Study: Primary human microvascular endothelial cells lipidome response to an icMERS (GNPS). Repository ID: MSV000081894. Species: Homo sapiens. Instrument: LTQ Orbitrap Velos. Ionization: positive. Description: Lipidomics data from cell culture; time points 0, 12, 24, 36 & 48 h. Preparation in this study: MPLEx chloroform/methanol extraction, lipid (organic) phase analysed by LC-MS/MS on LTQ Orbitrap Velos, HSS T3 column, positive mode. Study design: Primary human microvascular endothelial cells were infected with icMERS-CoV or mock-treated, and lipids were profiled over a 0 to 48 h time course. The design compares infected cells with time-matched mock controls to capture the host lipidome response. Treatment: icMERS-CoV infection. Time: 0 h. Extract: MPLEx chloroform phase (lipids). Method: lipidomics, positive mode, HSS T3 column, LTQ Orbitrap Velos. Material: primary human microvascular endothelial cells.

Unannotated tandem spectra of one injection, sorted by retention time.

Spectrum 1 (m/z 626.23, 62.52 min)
| m/z | rel. int. |
|---|---|
| 147.0649 | 162 |
| 149.0442 | 448 |
| 207.0316 | 216 |
| 221.0834 | 999 |
| 222.0840 | 302 |
| 223.0799 | 425 |
| 225.0419 | 558 |
| 227.0381 | 229 |
| 239.0940 | 306 |
| 281.0500 | 238 |
| 283.0467 | 176 |
| 295.1016 | 270 |
| 297.0995 | 207 |
| 299.0605 | 169 |

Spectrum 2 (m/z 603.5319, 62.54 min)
| m/z | rel. int. |
|---|---|
| 135.0843 | 75 |
| 149.1072 | 69 |
| 236.2253 | 99 |
| 247.2390 | 220 |
| 252.2948 | 84 |
| 264.2725 | 325 |
| 265.2490 | 999 |
| 321.2775 | 235 |
| 339.3105 | 353 |
| 529.5203 | 320 |
| 547.5361 | 103 |
| 572.5294 | 72 |
| 584.5914 | 414 |
| 585.5873 | 828 |

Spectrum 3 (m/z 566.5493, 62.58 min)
| m/z | rel. int. |
|---|---|
| 267.3058 | 142 |
| 282.2993 | 999 |
| 283.0433 | 21 |
| 300.2950 | 371 |
| 310.3332 | 759 |
| 310.9953 | 19 |
| 328.3071 | 272 |
| 439.2078 | 23 |
| 440.2173 | 43 |
| 509.2717 | 15 |
| 510.2699 | 60 |
| 537.6005 | 14 |
| 548.5942 | 66 |
| 549.6286 | 10 |

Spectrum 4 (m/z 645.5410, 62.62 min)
| m/z | rel. int. |
|---|---|
| 171.1286 | 19 |
| 175.1721 | 23 |
| 185.2002 | 22 |
| 189.1685 | 62 |
| 203.1885 | 138 |
| 245.2514 | 24 |
| 259.2771 | 56 |
| 269.2533 | 257 |
| 287.2502 | 999 |
| 341.3095 | 764 |
| 341.9818 | 20 |
| 343.3235 | 40 |
| 361.2909 | 241 |
| 627.6223 | 714 |

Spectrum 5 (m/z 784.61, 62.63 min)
| m/z | rel. int. |
|---|---|
| 95.0848 | 61 |
| 97.1005 | 48 |
| 109.1006 | 47 |
| 121.1005 | 37 |
| 184.0726 | 999 |
| 295.3171 | 42 |
| 391.3189 | 505 |
| 392.3224 | 958 |
| 393.3255 | 651 |
| 394.2994 | 91 |
| 419.3499 | 92 |
| 420.3536 | 212 |
| 421.3565 | 169 |
| 643.5995 | 574 |

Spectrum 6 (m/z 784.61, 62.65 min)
| m/z | rel. int. |
|---|---|
| 184.0497 | 42 |
| 364.3047 | 55 |
| 365.3041 | 62 |
| 391.3856 | 114 |
| 392.3353 | 484 |
| 393.3201 | 574 |
| 394.3104 | 223 |
| 419.3364 | 27 |
| 420.3600 | 43 |
| 421.3995 | 36 |
| 643.6374 | 999 |
| 725.6828 | 42 |
| 765.7612 | 32 |
| 766.6948 | 189 |

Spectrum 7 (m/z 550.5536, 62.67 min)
| m/z | rel. int. |
|---|---|
| 95.0849 | 119 |
| 97.1009 | 105 |
| 109.1005 | 167 |
| 123.1163 | 159 |
| 255.2681 | 86 |
| 266.2830 | 142 |
| 267.2668 | 111 |
| 270.2424 | 96 |
| 284.2937 | 999 |
| 350.3013 | 101 |
| 494.4174 | 280 |
| 495.2636 | 113 |
| 522.5598 | 109 |
| 532.5399 | 241 |

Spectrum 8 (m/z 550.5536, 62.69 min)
| m/z | rel. int. |
|---|---|
| 239.2104 | 34 |
| 266.3263 | 28 |
| 267.3161 | 26 |
| 284.3138 | 161 |
| 490.7160 | 23 |
| 492.5583 | 29 |
| 494.7093 | 127 |
| 495.3559 | 306 |
| 514.6032 | 35 |
| 515.6598 | 29 |
| 518.5995 | 16 |
| 522.7214 | 30 |
| 532.6881 | 434 |
| 533.6026 | 999 |

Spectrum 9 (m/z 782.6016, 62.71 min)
| m/z | rel. int. |
|---|---|
| 294.3542 | 25 |
| 364.2954 | 77 |
| 392.2986 | 999 |
| 393.0062 | 38 |
| 419.3810 | 40 |
| 420.3586 | 19 |
| 514.3350 | 16 |
| 641.6272 | 72 |
| 764.6531 | 174 |

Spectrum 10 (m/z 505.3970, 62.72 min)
| m/z | rel. int. |
|---|---|
| 111.1472 | 47 |
| 151.1845 | 121 |
| 179.2164 | 50 |
| 193.1965 | 96 |
| 235.2159 | 79 |
| 239.1657 | 36 |
| 249.1397 | 40 |
| 253.2094 | 47 |
| 365.3912 | 37 |
| 379.3902 | 38 |
| 447.4370 | 48 |
| 449.5511 | 53 |
| 469.5088 | 69 |
| 487.5343 | 999 |

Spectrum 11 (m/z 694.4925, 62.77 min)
| m/z | rel. int. |
|---|---|
| 95.0843 | 191 |
| 184.0724 | 999 |
| 185.0746 | 176 |
| 210.7680 | 188 |
| 309.2784 | 536 |
| 311.2934 | 534 |
| 323.3298 | 474 |
| 356.3894 | 723 |
| 382.4092 | 186 |
| 409.2649 | 209 |
| 439.7870 | 186 |
| 465.4726 | 191 |
| 620.6698 | 307 |
| 634.6890 | 308 |

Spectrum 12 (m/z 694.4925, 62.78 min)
| m/z | rel. int. |
|---|---|
| 309.3695 | 177 |
| 311.1533 | 141 |
| 409.3761 | 119 |
| 410.3062 | 116 |
| 617.8135 | 99 |
| 634.7512 | 255 |
| 636.8209 | 107 |
| 638.5771 | 242 |
| 639.6490 | 153 |
| 658.7771 | 93 |
| 659.6744 | 369 |
| 675.8419 | 215 |
| 676.7197 | 999 |
| 677.6971 | 690 |

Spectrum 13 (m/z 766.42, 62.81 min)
| m/z | rel. int. |
|---|---|
| 120.9658 | 53 |
| 164.0075 | 110 |
| 184.0724 | 807 |
| 186.0732 | 43 |
| 236.2357 | 210 |
| 264.2675 | 197 |
| 267.2829 | 54 |
| 294.3139 | 999 |
| 295.3174 | 828 |
| 296.3229 | 78 |
| 330.0509 | 47 |
| 668.4637 | 86 |
| 673.0573 | 51 |
| 723.5335 | 94 |

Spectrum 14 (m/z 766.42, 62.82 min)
| m/z | rel. int. |
|---|---|
| 183.9995 | 313 |
| 294.2253 | 707 |
| 295.2668 | 669 |
| 467.3805 | 134 |
| 581.5554 | 153 |
| 586.6136 | 432 |
| 604.6534 | 141 |
| 625.6050 | 937 |
| 641.6407 | 195 |
| 668.5248 | 145 |
| 710.6617 | 139 |
| 723.4250 | 999 |
| 748.7389 | 385 |
| 749.5720 | 357 |

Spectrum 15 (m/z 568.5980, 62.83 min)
| m/z | rel. int. |
|---|---|
| 282.3059 | 299 |
| 283.3249 | 399 |
| 284.2962 | 196 |
| 296.3347 | 161 |
| 300.3063 | 999 |
| 301.3286 | 270 |
| 311.3342 | 217 |
| 550.6356 | 494 |
| 551.6868 | 317 |

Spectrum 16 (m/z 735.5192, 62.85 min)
| m/z | rel. int. |
|---|---|
| 184.0213 | 878 |
| 185.0420 | 102 |
| 265.2597 | 20 |
| 321.9501 | 860 |
| 361.3109 | 355 |
| 379.3121 | 999 |
| 379.9382 | 36 |
| 637.7498 | 20 |
| 675.5667 | 23 |
| 679.5692 | 22 |
| 690.7458 | 19 |
| 716.7471 | 126 |
| 717.8072 | 249 |
| 718.4147 | 770 |

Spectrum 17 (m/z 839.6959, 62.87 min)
| m/z | rel. int. |
|---|---|
| 184.0431 | 999 |
| 653.6631 | 41 |
| 654.6333 | 422 |
| 656.6296 | 19 |
| 698.6689 | 56 |
| 699.7451 | 24 |
| 700.6907 | 13 |
| 715.6680 | 16 |
| 762.7100 | 15 |
| 779.7159 | 28 |
| 780.7166 | 144 |
| 792.6409 | 32 |
| 821.7786 | 300 |
| 822.7217 | 14 |

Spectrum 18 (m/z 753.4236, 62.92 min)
| m/z | rel. int. |
|---|---|
| 361.3017 | 342 |
| 362.3459 | 268 |
| 364.3230 | 508 |
| 365.2691 | 404 |
| 390.3092 | 250 |
| 392.3845 | 950 |
| 393.3348 | 909 |
| 612.7205 | 648 |
| 696.6119 | 292 |
| 697.6516 | 329 |
| 709.7053 | 269 |
| 734.6895 | 234 |
| 735.7583 | 999 |
| 736.6696 | 285 |

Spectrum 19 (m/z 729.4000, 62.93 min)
| m/z | rel. int. |
|---|---|
| 297.3218 | 54 |
| 309.3022 | 48 |
| 333.3449 | 47 |
| 334.3442 | 137 |
| 335.3469 | 164 |
| 341.8691 | 131 |
| 343.0765 | 73 |
| 343.9768 | 42 |
| 351.3184 | 237 |
| 352.3514 | 347 |
| 353.3609 | 580 |
| 355.4407 | 57 |
| 710.9789 | 100 |
| 712.1867 | 999 |

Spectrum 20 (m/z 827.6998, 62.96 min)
| m/z | rel. int. |
|---|---|
| 184.0448 | 999 |
| 185.0183 | 35 |
| 685.7294 | 10 |
| 686.7211 | 158 |
| 809.7133 | 186 |

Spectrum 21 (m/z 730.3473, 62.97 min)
| m/z | rel. int. |
|---|---|
| 122.1560 | 461 |
| 148.8937 | 393 |
| 170.9092 | 392 |
| 184.0732 | 923 |
| 257.9236 | 408 |
| 429.8623 | 400 |
| 484.9114 | 399 |
| 488.9759 | 432 |
| 522.2923 | 459 |
| 572.4009 | 400 |
| 644.1447 | 409 |
| 660.4262 | 443 |
| 694.1506 | 396 |
| 730.3438 | 999 |

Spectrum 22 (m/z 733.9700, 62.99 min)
| m/z | rel. int. |
|---|---|
| 184.0604 | 999 |
| 185.1074 | 40 |
| 478.3951 | 14 |
| 591.6287 | 16 |
| 592.6614 | 99 |
| 645.7833 | 12 |
| 673.7211 | 22 |
| 675.7205 | 37 |
| 677.5435 | 19 |
| 687.7401 | 24 |
| 697.8046 | 16 |
| 701.7947 | 11 |
| 715.7175 | 120 |
| 716.6264 | 30 |

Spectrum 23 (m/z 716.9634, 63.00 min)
| m/z | rel. int. |
|---|---|
| 107.1149 | 64 |
| 109.1009 | 89 |
| 184.0724 | 999 |
| 209.9218 | 51 |
| 223.9083 | 66 |
| 225.1554 | 63 |
| 258.2692 | 66 |
| 390.8540 | 60 |
| 391.4038 | 54 |
| 497.2939 | 56 |
| 575.1018 | 49 |

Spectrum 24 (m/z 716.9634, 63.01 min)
| m/z | rel. int. |
|---|---|
| 184.1901 | 153 |
| 575.6341 | 142 |
| 587.6854 | 97 |
| 609.3736 | 128 |
| 627.5093 | 85 |
| 656.7195 | 90 |
| 657.6185 | 157 |
| 658.6586 | 143 |
| 661.6435 | 538 |
| 680.8914 | 84 |
| 681.8001 | 85 |
| 698.7393 | 999 |
| 699.7495 | 800 |
| 700.9061 | 84 |

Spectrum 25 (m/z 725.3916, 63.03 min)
| m/z | rel. int. |
|---|---|
| 235.2992 | 10 |
| 237.2929 | 20 |
| 333.4013 | 298 |
| 340.0237 | 251 |
| 350.7237 | 62 |
| 351.4323 | 999 |
| 706.7647 | 61 |
| 707.8253 | 143 |
| 708.4620 | 535 |

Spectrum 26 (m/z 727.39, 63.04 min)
| m/z | rel. int. |
|---|---|
| 152.1629 | 12 |
| 165.1174 | 23 |
| 340.1345 | 201 |
| 341.0779 | 70 |
| 342.0521 | 195 |
| 342.7046 | 11 |
| 350.3507 | 29 |
| 351.3954 | 756 |
| 352.4352 | 397 |
| 454.6564 | 19 |
| 600.6103 | 10 |
| 709.1003 | 84 |
| 710.3358 | 999 |

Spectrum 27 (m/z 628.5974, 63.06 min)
| m/z | rel. int. |
|---|---|
| 250.2756 | 13 |
| 262.2460 | 557 |
| 262.8526 | 21 |
| 264.2925 | 90 |
| 280.2931 | 54 |
| 366.4169 | 28 |
| 408.4354 | 20 |
| 411.4066 | 30 |
| 439.4096 | 22 |
| 598.6387 | 153 |
| 610.6252 | 999 |
| 611.3940 | 21 |

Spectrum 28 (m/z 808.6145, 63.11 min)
| m/z | rel. int. |
|---|---|
| 294.3324 | 49 |
| 363.3017 | 46 |
| 364.2482 | 56 |
| 390.3556 | 210 |
| 392.3367 | 999 |
| 417.4400 | 548 |
| 418.3248 | 771 |
| 419.3148 | 95 |
| 420.3180 | 36 |
| 445.4770 | 44 |
| 446.3652 | 214 |
| 496.3680 | 29 |
| 667.6281 | 296 |
| 790.6286 | 366 |

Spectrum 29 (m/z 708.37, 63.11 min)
| m/z | rel. int. |
|---|---|
| 108.8703 | 46 |
| 125.0674 | 42 |
| 184.0725 | 999 |
| 185.0759 | 276 |
| 186.0762 | 90 |
| 214.0525 | 48 |
| 315.0611 | 41 |
| 339.3257 | 150 |
| 352.2966 | 50 |
| 495.2615 | 85 |
| 506.6769 | 51 |
| 551.3260 | 189 |
| 607.3898 | 345 |
| 663.4521 | 177 |

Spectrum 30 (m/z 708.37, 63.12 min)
| m/z | rel. int. |
|---|---|
| 184.1553 | 174 |
| 333.4129 | 97 |
| 339.3329 | 90 |
| 340.0048 | 56 |
| 351.2843 | 243 |
| 352.2797 | 52 |
| 567.6122 | 63 |
| 650.8339 | 81 |
| 663.4326 | 999 |
| 673.0082 | 96 |
| 673.6893 | 134 |
| 689.7177 | 125 |
| 690.6632 | 380 |
| 691.5764 | 252 |

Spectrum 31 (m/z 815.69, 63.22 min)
| m/z | rel. int. |
|---|---|
| 184.0048 | 999 |
| 184.9982 | 139 |
| 186.1130 | 26 |
| 629.6605 | 29 |
| 630.6139 | 300 |
| 674.6691 | 43 |
| 717.4585 | 12 |
| 755.8541 | 16 |
| 797.8409 | 174 |

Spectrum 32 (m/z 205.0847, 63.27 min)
| m/z | rel. int. |
|---|---|
| 113.8884 | 915 |
| 142.1676 | 931 |
| 165.8275 | 999 |

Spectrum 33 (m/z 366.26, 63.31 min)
| m/z | rel. int. |
|---|---|
| 95.0851 | 821 |
| 97.1005 | 999 |
| 109.1003 | 719 |
| 123.0830 | 439 |
| 149.1449 | 555 |
| 197.0587 | 667 |
| 198.0050 | 446 |
| 226.7801 | 510 |
| 321.2981 | 688 |

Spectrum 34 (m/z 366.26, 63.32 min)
| m/z | rel. int. |
|---|---|
| 135.0845 | 70 |
| 138.1072 | 78 |
| 168.1805 | 82 |
| 226.2413 | 89 |
| 249.3104 | 93 |
| 265.2000 | 77 |
| 267.2647 | 67 |
| 282.3103 | 125 |
| 292.2909 | 123 |
| 311.2914 | 111 |
| 331.3821 | 286 |
| 339.2697 | 67 |
| 348.3653 | 999 |
| 349.3080 | 448 |

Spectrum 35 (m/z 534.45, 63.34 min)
| m/z | rel. int. |
|---|---|
| 239.2718 | 42 |
| 282.3090 | 65 |
| 366.3947 | 74 |
| 380.3929 | 51 |
| 408.2778 | 136 |
| 450.4150 | 54 |
| 464.5620 | 40 |
| 475.5519 | 42 |
| 476.5518 | 71 |
| 478.5823 | 142 |
| 488.5777 | 45 |
| 502.6830 | 53 |
| 516.5621 | 999 |
| 517.5342 | 208 |

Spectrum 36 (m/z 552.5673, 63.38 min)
| m/z | rel. int. |
|---|---|
| 296.3123 | 51 |
| 297.3320 | 33 |
| 311.3309 | 23 |
| 339.3947 | 25 |
| 352.4073 | 23 |
| 367.4422 | 27 |
| 395.4382 | 23 |
| 409.4828 | 29 |
| 452.5059 | 39 |
| 496.4173 | 98 |
| 506.5668 | 72 |
| 517.5534 | 118 |
| 534.5563 | 387 |
| 535.5372 | 999 |

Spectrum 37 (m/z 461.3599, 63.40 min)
| m/z | rel. int. |
|---|---|
| 85.1117 | 345 |
| 99.0611 | 380 |
| 113.1348 | 76 |
| 141.1370 | 669 |
| 149.0538 | 115 |
| 155.1666 | 542 |
| 167.0452 | 52 |
| 289.1076 | 999 |
| 303.1645 | 789 |
| 307.1955 | 345 |
| 321.2102 | 239 |
| 442.8088 | 29 |
| 443.5158 | 174 |
| 444.5279 | 33 |

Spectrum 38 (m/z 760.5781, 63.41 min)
| m/z | rel. int. |
|---|---|
| 184.0566 | 999 |
| 283.2624 | 133 |
| 311.3051 | 137 |
| 364.3071 | 120 |
| 365.3172 | 171 |
| 366.3417 | 86 |
| 392.3543 | 99 |
| 393.3543 | 142 |
| 396.4103 | 65 |
| 446.4131 | 66 |
| 447.3975 | 148 |
| 448.3744 | 107 |
| 619.6661 | 157 |
| 742.7653 | 213 |

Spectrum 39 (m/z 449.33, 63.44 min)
| m/z | rel. int. |
|---|---|
| 123.1614 | 82 |
| 141.0815 | 305 |
| 142.0564 | 281 |
| 143.1316 | 140 |
| 180.2096 | 86 |
| 181.2115 | 66 |
| 289.1040 | 186 |
| 290.1646 | 449 |
| 291.1084 | 394 |
| 307.2619 | 53 |
| 308.2540 | 104 |
| 309.2477 | 143 |
| 431.3626 | 999 |
| 432.2657 | 113 |

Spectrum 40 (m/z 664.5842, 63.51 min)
| m/z | rel. int. |
|---|---|
| 289.2431 | 58 |
| 313.3138 | 19 |
| 339.3254 | 19 |
| 341.2851 | 210 |
| 363.3001 | 161 |
| 365.3604 | 17 |
| 551.3295 | 29 |
| 552.3578 | 112 |
| 606.7950 | 33 |
| 607.6681 | 150 |
| 608.4183 | 883 |
| 629.5363 | 415 |
| 646.7187 | 155 |
| 647.5814 | 999 |

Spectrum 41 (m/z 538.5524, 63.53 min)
| m/z | rel. int. |
|---|---|
| 123.1221 | 66 |
| 239.2456 | 118 |
| 267.3197 | 107 |
| 272.2794 | 50 |
| 478.4488 | 30 |
| 485.5016 | 90 |
| 492.5331 | 38 |
| 502.6985 | 85 |
| 503.5572 | 999 |
| 505.2792 | 59 |
| 510.7058 | 36 |
| 520.6055 | 632 |
| 521.4932 | 882 |
| 522.1312 | 84 |

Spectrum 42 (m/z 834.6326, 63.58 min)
| m/z | rel. int. |
|---|---|
| 91.0535 | 35 |
| 93.0691 | 47 |
| 95.0848 | 53 |
| 105.0692 | 36 |
| 107.0848 | 41 |
| 119.0851 | 43 |
| 121.1005 | 60 |
| 133.1006 | 34 |
| 135.1161 | 39 |
| 184.0725 | 242 |
| 348.3609 | 116 |
| 389.3030 | 999 |
| 443.3494 | 125 |
| 446.3369 | 214 |

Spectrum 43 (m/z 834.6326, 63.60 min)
| m/z | rel. int. |
|---|---|
| 389.3278 | 237 |
| 390.2931 | 17 |
| 392.3001 | 110 |
| 418.3138 | 26 |
| 443.3942 | 69 |
| 444.3843 | 33 |
| 446.3445 | 999 |
| 447.2240 | 15 |
| 449.3691 | 15 |
| 472.3621 | 55 |
| 474.3860 | 18 |
| 693.6464 | 46 |
| 775.7153 | 11 |
| 816.6833 | 181 |

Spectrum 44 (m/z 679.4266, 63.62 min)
| m/z | rel. int. |
|---|---|
| 511.3581 | 17 |
| 567.3364 | 269 |
| 592.6460 | 11 |
| 619.7589 | 16 |
| 622.1515 | 40 |
| 623.4036 | 999 |
| 624.4983 | 11 |
| 643.7187 | 18 |
| 644.7600 | 12 |
| 660.8359 | 36 |
| 661.7469 | 167 |
| 662.7113 | 39 |

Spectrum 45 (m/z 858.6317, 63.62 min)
| m/z | rel. int. |
|---|---|
| 91.0536 | 75 |
| 93.0692 | 72 |
| 95.0848 | 53 |
| 105.0693 | 59 |
| 107.0849 | 59 |
| 117.0693 | 49 |
| 119.0850 | 73 |
| 131.0850 | 72 |
| 133.1006 | 54 |
| 145.1006 | 53 |
| 184.0726 | 284 |
| 376.3922 | 206 |
| 385.2721 | 999 |
| 474.3687 | 302 |

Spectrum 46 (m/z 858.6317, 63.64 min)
| m/z | rel. int. |
|---|---|
| 385.2967 | 182 |
| 474.3676 | 999 |
| 475.1216 | 26 |
| 673.7766 | 11 |
| 717.7006 | 25 |
| 840.7103 | 129 |

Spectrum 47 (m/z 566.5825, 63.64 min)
| m/z | rel. int. |
|---|---|
| 95.0849 | 54 |
| 98.0958 | 60 |
| 112.1115 | 52 |
| 267.2671 | 999 |
| 280.2986 | 236 |
| 284.2935 | 84 |
| 294.3142 | 80 |
| 296.2934 | 161 |
| 298.3091 | 103 |
| 300.3249 | 64 |
| 312.3247 | 283 |
| 548.5737 | 650 |
| 549.5774 | 94 |
| 566.5838 | 277 |

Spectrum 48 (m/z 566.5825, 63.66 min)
| m/z | rel. int. |
|---|---|
| 267.2849 | 831 |
| 267.9170 | 22 |
| 282.3278 | 31 |
| 284.3348 | 17 |
| 294.3664 | 65 |
| 296.3424 | 15 |
| 298.3572 | 273 |
| 300.3602 | 146 |
| 312.3720 | 362 |
| 323.4028 | 13 |
| 537.6703 | 14 |
| 538.7274 | 11 |
| 548.6331 | 999 |
| 549.5728 | 140 |

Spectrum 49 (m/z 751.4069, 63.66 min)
| m/z | rel. int. |
|---|---|
| 95.0848 | 36 |
| 97.1002 | 36 |
| 109.1001 | 26 |
| 121.1003 | 38 |
| 123.1158 | 29 |
| 135.1161 | 32 |
| 184.0725 | 999 |
| 185.0761 | 293 |
| 186.0770 | 149 |
| 340.0034 | 336 |
| 359.3659 | 33 |
| 377.3731 | 35 |
| 387.2841 | 23 |
| 388.2867 | 52 |

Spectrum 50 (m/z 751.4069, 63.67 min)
| m/z | rel. int. |
|---|---|
| 184.1562 | 98 |
| 339.9450 | 146 |
| 364.2965 | 61 |
| 365.3233 | 47 |
| 377.3479 | 121 |
| 390.2200 | 51 |
| 580.2730 | 61 |
| 594.2851 | 46 |
| 608.1900 | 72 |
| 622.2793 | 48 |
| 650.3456 | 45 |
| 695.6633 | 52 |
| 732.9918 | 73 |
| 734.3524 | 999 |

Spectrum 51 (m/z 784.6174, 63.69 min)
| m/z | rel. int. |
|---|---|
| 95.0848 | 60 |
| 97.1005 | 42 |
| 109.1006 | 40 |
| 184.0727 | 225 |
| 292.2990 | 71 |
| 313.2725 | 58 |
| 321.3141 | 46 |
| 339.2879 | 457 |
| 367.3193 | 169 |
| 390.2753 | 166 |
| 393.3339 | 70 |
| 395.3501 | 999 |
| 421.3658 | 92 |
| 446.3377 | 74 |

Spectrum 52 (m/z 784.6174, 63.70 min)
| m/z | rel. int. |
|---|---|
| 339.3176 | 74 |
| 364.3178 | 85 |
| 367.3916 | 38 |
| 390.3124 | 999 |
| 392.3257 | 94 |
| 393.3573 | 58 |
| 395.4055 | 277 |
| 418.3384 | 181 |
| 421.4019 | 57 |
| 446.3539 | 515 |
| 472.3633 | 84 |
| 474.3723 | 52 |
| 643.6660 | 517 |
| 766.6804 | 280 |

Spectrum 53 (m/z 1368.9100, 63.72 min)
| m/z | rel. int. |
|---|---|
| 579.4454 | 581 |
| 660.6062 | 727 |
| 716.8707 | 483 |
| 752.7410 | 446 |
| 821.8647 | 468 |
| 1003.9313 | 555 |
| 1096.4645 | 493 |
| 1147.9597 | 997 |
| 1207.0142 | 442 |
| 1307.1902 | 613 |
| 1339.6455 | 718 |
| 1350.4187 | 635 |
| 1351.0831 | 999 |
| 1354.3445 | 647 |

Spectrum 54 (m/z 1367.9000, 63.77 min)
| m/z | rel. int. |
|---|---|
| 660.7451 | 162 |
| 802.6621 | 357 |
| 821.5779 | 161 |
| 844.5912 | 190 |
| 848.9023 | 148 |
| 984.9421 | 892 |
| 1008.9801 | 200 |
| 1043.9158 | 228 |
| 1146.7450 | 727 |
| 1164.8616 | 282 |
| 1331.9618 | 181 |
| 1341.1223 | 163 |
| 1350.0403 | 999 |
| 1350.9965 | 154 |

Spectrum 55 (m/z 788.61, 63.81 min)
| m/z | rel. int. |
|---|---|
| 184.0628 | 999 |
| 185.0825 | 23 |
| 237.1305 | 13 |
| 393.4278 | 12 |
| 603.6360 | 645 |
| 646.7740 | 19 |
| 647.7035 | 431 |
| 769.8765 | 29 |
| 770.8398 | 67 |
| 771.8538 | 16 |

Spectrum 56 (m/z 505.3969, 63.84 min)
| m/z | rel. int. |
|---|---|
| 109.0715 | 110 |
| 111.1471 | 67 |
| 137.1530 | 75 |
| 151.1624 | 115 |
| 165.1779 | 83 |
| 179.2243 | 80 |
| 193.1548 | 67 |
| 337.3651 | 88 |
| 393.4548 | 80 |
| 403.4805 | 41 |
| 469.5420 | 87 |
| 486.6604 | 50 |
| 487.5641 | 999 |
| 488.5654 | 233 |

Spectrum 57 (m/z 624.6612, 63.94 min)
| m/z | rel. int. |
|---|---|
| 588.6755 | 76 |
| 605.8774 | 71 |
| 606.7716 | 999 |
| 607.7283 | 403 |

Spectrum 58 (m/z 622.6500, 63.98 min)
| m/z | rel. int. |
|---|---|
| 566.4309 | 73 |
| 604.6903 | 999 |
| 605.6755 | 311 |

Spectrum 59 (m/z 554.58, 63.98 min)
| m/z | rel. int. |
|---|---|
| 201.1264 | 999 |
| 219.1376 | 183 |
| 255.2292 | 96 |
| 296.3306 | 98 |
| 309.2814 | 108 |
| 535.5975 | 341 |

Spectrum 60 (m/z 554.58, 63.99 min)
| m/z | rel. int. |
|---|---|
| 145.0984 | 77 |
| 155.1931 | 37 |
| 158.1404 | 31 |
| 172.1092 | 27 |
| 173.1110 | 300 |
| 201.1143 | 999 |
| 219.1456 | 79 |
| 243.2055 | 28 |
| 255.2342 | 73 |
| 499.4775 | 38 |
| 519.5257 | 275 |
| 535.7258 | 64 |
| 536.5928 | 160 |
| 537.5349 | 736 |

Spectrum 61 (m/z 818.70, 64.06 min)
| m/z | rel. int. |
|---|---|
| 184.0570 | 999 |
| 185.0332 | 389 |
| 186.0553 | 234 |
| 187.1258 | 24 |
| 377.4364 | 13 |
| 633.6852 | 35 |
| 759.5200 | 20 |
| 760.7493 | 29 |
| 775.6949 | 14 |
| 798.8103 | 19 |
| 800.7965 | 341 |
| 801.6803 | 12 |

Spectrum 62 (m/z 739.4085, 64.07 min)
| m/z | rel. int. |
|---|---|
| 340.0090 | 233 |
| 347.3408 | 328 |
| 365.3709 | 999 |
| 370.4366 | 76 |
| 593.7856 | 60 |
| 606.7810 | 23 |
| 608.6894 | 27 |
| 614.7667 | 60 |
| 615.7567 | 71 |
| 619.5082 | 48 |
| 683.5863 | 27 |
| 719.5092 | 16 |
| 720.6354 | 42 |
| 722.2480 | 609 |

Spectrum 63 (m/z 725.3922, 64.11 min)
| m/z | rel. int. |
|---|---|
| 333.3605 | 257 |
| 339.9883 | 279 |
| 350.3607 | 31 |
| 351.3626 | 999 |
| 362.3571 | 22 |
| 364.2313 | 52 |
| 365.2098 | 35 |
| 538.5951 | 33 |
| 539.5598 | 25 |
| 651.6098 | 24 |
| 669.5844 | 124 |
| 706.6158 | 174 |
| 707.7768 | 355 |
| 708.4049 | 449 |

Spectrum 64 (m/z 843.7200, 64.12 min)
| m/z | rel. int. |
|---|---|
| 184.0377 | 999 |
| 185.0441 | 246 |
| 186.0604 | 78 |
| 632.6576 | 11 |
| 633.5656 | 14 |
| 658.7277 | 62 |
| 783.6949 | 17 |
| 784.6660 | 12 |
| 785.7952 | 21 |
| 824.9362 | 25 |
| 825.8025 | 394 |
| 834.6268 | 30 |

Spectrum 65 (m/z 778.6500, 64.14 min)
| m/z | rel. int. |
|---|---|
| 124.9991 | 20 |
| 146.9811 | 32 |
| 184.0725 | 999 |
| 185.0760 | 234 |
| 186.0767 | 82 |
| 632.6317 | 10 |
| 654.6125 | 403 |

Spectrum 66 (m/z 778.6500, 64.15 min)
| m/z | rel. int. |
|---|---|
| 184.0871 | 388 |
| 185.0547 | 89 |
| 186.0514 | 28 |
| 392.2985 | 14 |
| 632.7580 | 10 |
| 654.7159 | 999 |

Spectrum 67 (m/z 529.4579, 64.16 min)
| m/z | rel. int. |
|---|---|
| 119.0487 | 11 |
| 135.0798 | 16 |
| 147.0434 | 485 |
| 147.0798 | 13 |
| 165.0538 | 999 |
| 175.1110 | 50 |
| 203.1058 | 284 |
| 204.1374 | 59 |
| 205.1408 | 13 |
| 221.1162 | 291 |
| 235.1672 | 11 |
| 259.1679 | 342 |
| 484.4492 | 10 |
| 485.4512 | 25 |

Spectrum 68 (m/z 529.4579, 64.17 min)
| m/z | rel. int. |
|---|---|
| 147.0317 | 16 |
| 165.0264 | 29 |
| 175.1347 | 20 |
| 203.0892 | 41 |
| 221.1127 | 107 |
| 259.2047 | 999 |
| 277.1234 | 75 |
| 417.4305 | 11 |
| 473.4106 | 497 |
| 484.4848 | 16 |
| 485.4727 | 32 |
| 511.5901 | 18 |

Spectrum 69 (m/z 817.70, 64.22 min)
| m/z | rel. int. |
|---|---|
| 184.0681 | 999 |
| 185.0435 | 267 |
| 186.0530 | 85 |
| 799.7468 | 290 |

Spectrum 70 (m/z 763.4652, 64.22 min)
| m/z | rel. int. |
|---|---|
| 184.1823 | 108 |
| 185.2138 | 17 |
| 293.3135 | 13 |
| 322.0742 | 184 |
| 389.4144 | 432 |
| 407.4202 | 999 |
| 578.6081 | 25 |
| 620.7901 | 23 |
| 621.8159 | 35 |
| 622.7724 | 58 |
| 744.1362 | 16 |
| 744.9138 | 37 |
| 745.9160 | 133 |
| 746.5326 | 309 |

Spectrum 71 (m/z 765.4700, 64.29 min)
| m/z | rel. int. |
|---|---|
| 322.0266 | 189 |
| 323.1487 | 100 |
| 324.0721 | 276 |
| 389.4737 | 290 |
| 390.4415 | 255 |
| 407.3876 | 937 |
| 408.3966 | 552 |
| 409.4797 | 759 |
| 580.5484 | 190 |
| 619.7220 | 216 |
| 641.6339 | 90 |
| 709.6122 | 147 |
| 747.2697 | 189 |
| 748.3526 | 999 |

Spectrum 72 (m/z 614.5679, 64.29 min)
| m/z | rel. int. |
|---|---|
| 264.2672 | 999 |
| 297.3334 | 131 |
| 370.3638 | 138 |
| 371.3701 | 198 |
| 384.3826 | 90 |
| 385.3842 | 249 |
| 392.3872 | 170 |
| 398.3960 | 113 |
| 399.4006 | 317 |
| 413.4118 | 108 |
| 427.4318 | 172 |
| 483.5332 | 257 |
| 551.5934 | 645 |
| 558.4111 | 229 |

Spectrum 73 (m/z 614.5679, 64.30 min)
| m/z | rel. int. |
|---|---|
| 264.2870 | 178 |
| 313.2706 | 513 |
| 341.3197 | 541 |
| 370.4079 | 45 |
| 384.4060 | 41 |
| 399.4744 | 71 |
| 427.5110 | 61 |
| 483.5867 | 103 |
| 551.7319 | 531 |
| 558.4751 | 123 |
| 579.6283 | 999 |
| 595.6503 | 93 |
| 596.7839 | 202 |
| 597.5998 | 355 |

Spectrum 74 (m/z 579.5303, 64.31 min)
| m/z | rel. int. |
|---|---|
| 123.1047 | 148 |
| 125.0783 | 51 |
| 137.0680 | 165 |
| 151.1559 | 108 |
| 165.1343 | 110 |
| 221.2284 | 102 |
| 239.2165 | 999 |
| 249.2683 | 156 |
| 267.2466 | 845 |
| 301.1053 | 50 |
| 323.4021 | 52 |
| 560.6237 | 137 |
| 561.6078 | 324 |
| 562.6385 | 151 |

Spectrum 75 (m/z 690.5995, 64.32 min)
| m/z | rel. int. |
|---|---|
| 297.2140 | 19 |
| 315.2434 | 41 |
| 341.2813 | 177 |
| 367.3440 | 19 |
| 389.3069 | 123 |
| 547.5576 | 12 |
| 655.6339 | 181 |
| 673.0159 | 130 |
| 673.6323 | 999 |

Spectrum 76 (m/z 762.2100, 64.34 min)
| m/z | rel. int. |
|---|---|
| 149.0442 | 145 |
| 151.0410 | 61 |
| 184.0726 | 999 |
| 185.0762 | 101 |
| 221.0834 | 73 |
| 281.0497 | 97 |
| 282.0506 | 70 |
| 283.0472 | 151 |
| 299.0601 | 63 |
| 301.0577 | 91 |
| 343.0147 | 106 |
| 357.0651 | 66 |
| 361.0242 | 66 |
| 417.0334 | 93 |

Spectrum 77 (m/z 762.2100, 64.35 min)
| m/z | rel. int. |
|---|---|
| 184.0927 | 719 |
| 281.0703 | 434 |
| 282.0888 | 345 |
| 283.0717 | 726 |
| 431.1271 | 478 |
| 432.1656 | 261 |
| 433.1711 | 279 |
| 504.1913 | 229 |
| 505.1708 | 766 |
| 506.1498 | 552 |
| 507.1302 | 779 |
| 577.6392 | 262 |
| 620.7161 | 999 |
| 621.7111 | 637 |

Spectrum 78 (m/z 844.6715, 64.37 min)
| m/z | rel. int. |
|---|---|
| 184.0573 | 999 |
| 185.0267 | 112 |
| 589.5843 | 12 |
| 607.4417 | 12 |
| 659.7359 | 30 |
| 660.6661 | 221 |
| 786.8387 | 18 |
| 815.9841 | 13 |
| 827.2968 | 17 |
| 827.9339 | 29 |
| 836.3853 | 15 |

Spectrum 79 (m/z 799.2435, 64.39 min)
| m/z | rel. int. |
|---|---|
| 184.0099 | 549 |
| 185.0351 | 42 |
| 615.6212 | 120 |
| 616.6804 | 43 |
| 618.6359 | 33 |
| 629.7291 | 30 |
| 643.6562 | 42 |
| 657.6319 | 547 |
| 658.6442 | 303 |
| 739.6061 | 999 |
| 740.5839 | 442 |
| 755.6668 | 32 |
| 780.7193 | 135 |
| 781.7126 | 286 |

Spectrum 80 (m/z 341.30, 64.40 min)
| m/z | rel. int. |
|---|---|
| 95.1277 | 344 |
| 123.1212 | 242 |
| 137.1787 | 179 |
| 267.3314 | 552 |
| 285.3156 | 999 |
| 325.2019 | 123 |
| 326.0935 | 84 |

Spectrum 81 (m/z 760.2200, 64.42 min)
| m/z | rel. int. |
|---|---|
| 149.0441 | 725 |
| 184.0725 | 999 |
| 221.0833 | 534 |
| 281.0498 | 817 |
| 282.0499 | 339 |
| 283.0470 | 442 |
| 299.0603 | 596 |
| 341.0162 | 439 |
| 343.0139 | 393 |
| 357.0659 | 311 |
| 359.0268 | 289 |
| 361.0243 | 284 |
| 415.0348 | 297 |
| 417.0327 | 381 |

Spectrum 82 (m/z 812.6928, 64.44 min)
| m/z | rel. int. |
|---|---|
| 95.0847 | 38 |
| 97.1004 | 30 |
| 109.1004 | 32 |
| 124.9990 | 42 |
| 184.0724 | 999 |
| 185.0756 | 38 |
| 207.9972 | 122 |
| 227.1260 | 27 |
| 264.2674 | 137 |
| 338.2772 | 25 |
| 419.3497 | 34 |
| 420.3528 | 71 |
| 421.3554 | 61 |
| 605.5447 | 46 |

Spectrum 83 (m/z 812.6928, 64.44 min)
| m/z | rel. int. |
|---|---|
| 184.0380 | 33 |
| 392.2879 | 28 |
| 393.2943 | 39 |
| 394.3388 | 24 |
| 420.4168 | 22 |
| 474.3991 | 20 |
| 511.4598 | 57 |
| 607.6983 | 20 |
| 627.5955 | 56 |
| 632.7525 | 165 |
| 650.6799 | 72 |
| 671.6593 | 254 |
| 777.6824 | 29 |
| 794.7416 | 999 |

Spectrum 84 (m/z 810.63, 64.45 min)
| m/z | rel. int. |
|---|---|
| 95.0849 | 41 |
| 184.0726 | 381 |
| 313.2725 | 168 |
| 337.2726 | 233 |
| 339.2878 | 225 |
| 365.3034 | 78 |
| 392.2908 | 165 |
| 393.3345 | 108 |
| 419.3503 | 999 |
| 421.3659 | 174 |
| 447.3812 | 71 |
| 472.3521 | 41 |
| 474.3686 | 43 |
| 669.6158 | 61 |

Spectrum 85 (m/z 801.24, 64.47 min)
| m/z | rel. int. |
|---|---|
| 184.0885 | 999 |
| 185.0606 | 28 |
| 427.7183 | 21 |
| 615.8721 | 35 |
| 645.7595 | 77 |
| 646.7858 | 48 |
| 659.7036 | 260 |
| 660.7213 | 144 |
| 740.8510 | 22 |
| 741.8102 | 87 |
| 742.7839 | 39 |
| 755.6906 | 21 |
| 782.9224 | 187 |
| 783.8660 | 176 |

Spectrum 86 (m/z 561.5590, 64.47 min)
| m/z | rel. int. |
|---|---|
| 95.0848 | 668 |
| 97.1005 | 445 |
| 109.1005 | 994 |
| 111.1162 | 467 |
| 113.0591 | 220 |
| 123.1162 | 999 |
| 137.1318 | 967 |
| 151.1474 | 486 |
| 155.1060 | 189 |
| 165.1266 | 238 |
| 165.1630 | 367 |
| 179.1786 | 281 |
| 183.1371 | 427 |
| 543.5488 | 264 |

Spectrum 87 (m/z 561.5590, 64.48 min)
| m/z | rel. int. |
|---|---|
| 323.3522 | 105 |
| 337.3461 | 112 |
| 351.3823 | 108 |
| 365.3344 | 128 |
| 379.3929 | 129 |
| 393.4032 | 142 |
| 407.4477 | 140 |
| 421.4825 | 143 |
| 435.4502 | 157 |
| 449.4991 | 109 |
| 463.4917 | 124 |
| 477.5227 | 148 |
| 525.5374 | 92 |
| 543.6309 | 999 |

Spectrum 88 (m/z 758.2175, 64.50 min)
| m/z | rel. int. |
|---|---|
| 147.0650 | 184 |
| 149.0442 | 576 |
| 221.0835 | 459 |
| 225.0421 | 259 |
| 239.0941 | 149 |
| 281.0500 | 999 |
| 299.0606 | 693 |
| 326.9645 | 124 |
| 341.0163 | 679 |
| 344.9750 | 149 |
| 355.0686 | 462 |
| 359.0271 | 477 |
| 415.0351 | 555 |
| 429.0867 | 173 |

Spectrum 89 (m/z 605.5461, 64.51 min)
| m/z | rel. int. |
|---|---|
| 95.0849 | 319 |
| 97.1005 | 195 |
| 107.0849 | 36 |
| 109.1006 | 259 |
| 111.1163 | 114 |
| 121.1006 | 119 |
| 123.1163 | 143 |
| 135.1164 | 132 |
| 137.1320 | 79 |
| 149.1319 | 75 |
| 247.2412 | 70 |
| 265.2516 | 137 |
| 267.2672 | 63 |
| 605.5488 | 999 |

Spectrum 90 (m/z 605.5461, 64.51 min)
| m/z | rel. int. |
|---|---|
| 135.0832 | 84 |
| 247.2408 | 256 |
| 249.2385 | 79 |
| 265.3127 | 999 |
| 267.2709 | 373 |
| 293.3196 | 237 |
| 321.3007 | 284 |
| 341.3334 | 404 |
| 349.3925 | 79 |
| 531.5626 | 169 |
| 549.5502 | 80 |
| 569.5995 | 87 |
| 586.7159 | 156 |
| 587.6688 | 665 |

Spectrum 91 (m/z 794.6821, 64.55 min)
| m/z | rel. int. |
|---|---|
| 95.0849 | 11 |
| 184.0729 | 42 |
| 252.2680 | 146 |
| 253.2714 | 13 |
| 264.2675 | 999 |
| 265.2709 | 86 |
| 266.2832 | 12 |
| 282.2782 | 132 |
| 283.2814 | 12 |
| 368.3875 | 27 |
| 616.6375 | 22 |
